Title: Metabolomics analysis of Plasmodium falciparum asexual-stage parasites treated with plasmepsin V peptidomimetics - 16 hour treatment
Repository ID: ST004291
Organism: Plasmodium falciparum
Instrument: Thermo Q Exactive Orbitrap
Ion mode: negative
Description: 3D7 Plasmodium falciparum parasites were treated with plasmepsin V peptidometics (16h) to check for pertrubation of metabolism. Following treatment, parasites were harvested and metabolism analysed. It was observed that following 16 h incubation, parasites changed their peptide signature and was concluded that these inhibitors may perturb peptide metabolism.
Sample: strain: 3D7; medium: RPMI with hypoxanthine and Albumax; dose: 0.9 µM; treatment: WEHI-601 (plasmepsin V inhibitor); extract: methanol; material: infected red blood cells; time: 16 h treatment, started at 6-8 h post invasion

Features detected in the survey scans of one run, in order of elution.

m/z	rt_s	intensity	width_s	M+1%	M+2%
860.384	91	5.7e4	6	-	-
1049.989	91	5.7e4	15	-	-
948.726	91	4.6e4	4	-	-
524.869	91	4.6e4	4	-	-
420.877	92	7.2e4	5	-	-
682.125	92	6.7e4	7	-	-
939.706	92	6.3e4	22	-	-
599.833	92	6.1e4	13	-	-
697.110	92	5.2e4	9	-	-
661.452	93	6.0e4	12	-	-
853.757	93	5.0e4	10	-	-
228.894	94	7.3e4	14	-	-
842.765	94	6.1e4	6	-	-
154.088	94	6.0e4	6	-	-
822.754	95	8.4e4	12	-	-
277.145	95	7.6e4	17	-	-
928.719	95	6.0e4	12	-	-
992.692	95	4.8e4	6	-	-
754.420	96	6.8e4	9	-	-
390.379	97	4.5e4	13	-	-
228.908	100	6.2e4	9	-	-
719.431	100	5.9e4	7	-	-
1085.308	100	5.0e4	16	-	-
801.432	100	4.8e4	9	-	-
898.212	101	7.9e4	7	-	-
100.993	102	5.3e4	15	-	-
864.733	103	8.6e4	23	-	-
188.925	103	6.8e4	68	-	-
524.869	103	4.7e4	11	-	-
648.119	104	8.7e4	12	-	-
752.769	104	5.4e4	14	-	-
126.905	105	5.2e4	11	-	-
220.147	105	4.6e4	11	-	-
898.711	105	4.5e4	13	-	-
420.877	105	7.0e4	4	-	-
1056.653	105	5.8e4	13	-	-
700.484	106	7.0e4	14	-	-
381.203	106	6.8e4	12	-	-
845.731	106	6.5e4	10	-	-
683.774	106	6.2e4	8	-	-
100.974	107	7.5e4	6	-	-
100.998	107	7.5e4	12	-	-
122.952	107	6.6e4	7	-	-
228.894	107	6.5e4	5	-	-
932.696	107	6.4e4	8	-	-
984.176	107	5.9e4	6	-	-
228.976	107	5.5e4	5	-	-
130.087	107	5.1e4	7	-	-
705.799	108	1.0e5	5	-	-
122.977	108	5.0e4	25	-	-
948.727	108	4.9e4	8	-	-
739.763	109	8.2e4	5	-	-
236.106	109	5.2e4	5	-	-
800.774	110	9.9e4	9	-	-
746.754	110	8.3e4	7	-	-
772.748	110	5.6e4	13	-	-
904.763	110	5.1e4	6	-	-
368.885	111	1.5e5	19	-	-
420.877	112	6.6e4	5	-	-
714.817	112	5.2e4	7	-	-
1085.310	113	7.3e4	8	-	-
100.979	113	6.2e4	14	-	-
931.193	113	6.2e4	20	-	-
710.119	113	5.9e4	16	-	-
895.370	114	1.0e5	5	-	-
719.765	114	7.8e4	14	-	-
633.799	114	6.8e4	18	-	-
845.231	114	6.2e4	12	-	-
141.982	114	5.1e4	10	-	-
273.925	114	5.1e4	7	-	-
527.333	114	4.8e4	7	-	-
233.155	114	4.7e4	5	-	-
1015.678	114	4.5e4	25	-	-
747.790	115	9.1e4	11	-	-
1037.158	115	5.5e4	20	-	-
702.793	116	7.0e4	25	-	-
966.013	117	1.1e5	6	-	-
769.772	117	7.6e4	8	-	-
972.686	117	6.1e4	18	-	-
909.712	117	5.4e4	7	-	-
652.819	117	5.4e4	6	-	-
820.782	119	5.5e4	13	-	-
1107.299	119	5.4e4	12	-	-
732.429	119	5.0e4	17	119	-
739.263	120	1.1e5	17	-	-
944.024	120	9.4e4	19	-	-
188.907	120	9.1e4	8	-	-
762.485	120	7.1e4	13	-	-
772.248	120	6.9e4	4	-	-
686.781	120	6.4e4	38	-	-
630.834	120	4.9e4	14	-	-
486.855	120	4.8e4	8	-	-
736.798	121	1.1e5	13	-	-
188.968	121	1.1e5	4	-	-
838.061	121	1.1e5	32	-	-
100.996	121	8.4e4	7	-	-
122.982	121	7.6e4	7	-	-
188.916	121	6.9e4	12	-	-
228.889	122	9.6e4	8	-	-
100.973	122	9.4e4	9	-	-
122.951	122	9.1e4	10	-	-
683.774	122	7.1e4	11	-	-
188.963	122	6.9e4	10	-	-
206.914	122	5.4e4	6	-	-
184.938	122	4.7e4	6	-	-
682.125	122	4.6e4	7	-	-
730.788	123	7.4e4	13	-	-
599.834	123	6.3e4	6	-	-
641.826	124	6.1e4	7	-	-
96.970	124	5.8e4	5	-	-
825.062	124	5.5e4	9	-	-
100.979	125	6.7e4	21	-	-
878.711	125	5.9e4	10	-	-
1049.990	126	4.5e4	8	-	-
727.782	127	7.5e4	12	-	-
100.999	127	5.7e4	13	-	-
325.904	127	5.4e4	10	-	-
931.359	127	4.7e4	7	-	-
515.851	128	1.2e5	16	-	-
932.695	128	6.3e4	9	-	-
683.820	128	6.0e4	6	-	-
130.087	128	4.7e4	22	-	-
103.015	128	4.6e4	5	-	-
188.907	129	8.2e4	7	-	-
1056.654	129	7.5e4	11	-	-
984.175	129	6.6e4	28	-	-
906.737	129	6.0e4	7	-	-
485.854	129	5.9e4	11	-	-
948.729	129	5.2e4	10	-	-
122.981	129	4.5e4	10	-	-
1071.978	130	7.7e4	10	-	-
853.757	130	6.3e4	6	-	-
842.765	130	5.8e4	13	-	-
928.719	130	5.5e4	21	-	-
1037.658	130	5.1e4	8	-	-
792.244	131	1.1e5	16	-	-
738.115	131	8.5e4	5	-	-
489.304	131	6.4e4	16	-	-
724.777	131	5.2e4	8	-	-
992.690	131	5.0e4	17	-	-
129.056	131	4.9e4	7	-	-
979.344	132	9.4e4	9	-	-
652.791	132	7.0e4	30	-	-
188.973	132	6.7e4	9	-	-
1001.335	133	8.6e4	13	-	-
727.781	133	8.4e4	4	-	-
966.013	133	8.7e4	6	-	-
122.977	133	6.9e4	27	-	-
288.157	133	5.8e4	10	-	-
100.993	133	5.1e4	12	-	-
290.029	133	4.7e4	8	-	-
780.762	134	1.3e5	15	-	-
931.192	134	8.6e4	7	-	-
747.791	134	8.5e4	12	-	-
1049.985	134	5.3e4	6	-	-
379.890	134	4.8e4	24	-	-
560.317	135	1.1e5	6	-	-
758.773	135	9.3e4	14	-	-
754.421	135	6.9e4	5	-	-
732.429	135	6.0e4	7	-	-
844.077	135	4.5e4	8	-	-
610.825	136	1.1e5	19	-	-
800.773	136	7.3e4	13	-	-
122.984	136	6.5e4	11	-	-
103.413	136	5.0e4	72	-	-
188.917	136	5.0e4	8	-	-
580.315	137	1.1e5	4	-	-
188.969	137	9.5e4	8	-	-
772.247	137	8.6e4	17	-	-
599.833	137	7.1e4	11	-	-
853.756	138	6.5e4	10	-	-
188.910	139	1.2e5	13	-	-
100.974	139	9.9e4	5	-	-
228.892	139	9.6e4	8	-	-
122.952	139	8.9e4	5	-	-
811.763	139	8.2e4	8	-	-
228.969	139	6.4e4	8	-	-
206.913	139	5.5e4	7	-	-
1142.621	140	8.7e4	10	-	-
661.451	140	7.2e4	14	-	-
548.827	140	6.1e4	6	-	-
878.713	140	5.2e4	8	-	-
1085.311	141	7.4e4	8	-	-
193.051	142	5.6e4	9	-	-
852.722	142	5.2e4	7	-	-
732.763	142	4.7e4	12	-	-
855.729	144	1.0e5	16	-	-
1015.675	144	4.9e4	14	-	-
1120.632	145	6.8e4	10	-	-
488.309	145	4.7e4	17	-	-
979.343	147	9.1e4	8	-	-
100.997	147	4.6e4	15	-	-
524.869	148	5.3e4	13	-	-
789.785	148	5.3e4	7	-	-
792.747	148	4.8e4	18	-	-
168.962	149	8.0e4	5	-	-
580.815	149	6.7e4	19	-	-
171.066	149	5.1e4	12	-	-
170.997	149	4.7e4	5	-	-
689.453	149	4.5e4	10	-	-
